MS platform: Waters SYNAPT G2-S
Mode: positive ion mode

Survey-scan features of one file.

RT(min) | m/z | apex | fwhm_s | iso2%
5.15 | 161.0967 | 6.8e2 | 28 | -
5.15 | 133.0651 | 4.8e2 | 33 | -
5.15 | 261.1310 | 4.1e2 | 51 | -
5.15 | 185.8865 | 3.8e2 | 56 | -
5.15 | 150.9128 | 3.7e2 | 36 | -
5.15 | 273.8549 | 3.7e2 | 73 | -
5.15 | 279.8633 | 3.3e2 | 51 | -
5.15 | 296.9021 | 2.7e2 | 28 | -
5.15 | 208.8865 | 2.7e2 | 56 | -
5.15 | 273.8899 | 2.5e2 | 28 | -
5.15 | 133.9757 | 2.3e2 | 53 | -
5.15 | 244.8833 | 1.7e2 | 36 | -
5.15 | 240.8823 | 1.4e2 | 33 | -
5.22 | 208.9439 | 2.0e3 | 210 | -
5.22 | 245.8945 | 1.9e3 | 93 | -
5.22 | 197.9161 | 9.3e2 | 141 | -
5.22 | 164.9210 | 6.1e2 | 68 | -
5.22 | 523.3091 | 5.7e2 | 23 | -
5.22 | 112.9674 | 5.2e2 | 48 | -
5.22 | 179.9905 | 4.9e2 | 40 | -
5.22 | 223.9088 | 4.6e2 | 40 | -
5.22 | 288.8643 | 4.2e2 | 44 | -
5.22 | 230.8902 | 3.3e2 | 116 | -
5.22 | 213.1098 | 3.2e2 | 64 | -
5.22 | 189.9352 | 2.9e2 | 28 | -
5.22 | 251.8986 | 2.7e2 | 53 | -
5.22 | 226.8914 | 2.5e2 | 41 | -
5.22 | 329.8457 | 1.7e2 | 48 | -
5.28 | 269.9108 | 8.3e2 | 76 | -
5.28 | 172.9773 | 6.6e2 | 180 | -
5.28 | 201.8877 | 3.3e2 | 153 | -
5.28 | 140.9894 | 3.2e2 | 23 | -
5.34 | 136.9223 | 8.8e2 | 84 | -
5.34 | 768.6003 | 6.5e2 | 16 | -
5.34 | 615.0796 | 6.1e2 | 15 | -
5.34 | 615.6805 | 6.0e2 | 20 | -
5.34 | 227.8845 | 4.8e2 | 64 | -
5.34 | 764.6152 | 4.6e2 | 33 | -
5.34 | 247.8943 | 3.1e2 | 20 | -
5.34 | 210.9326 | 2.3e2 | 41 | -
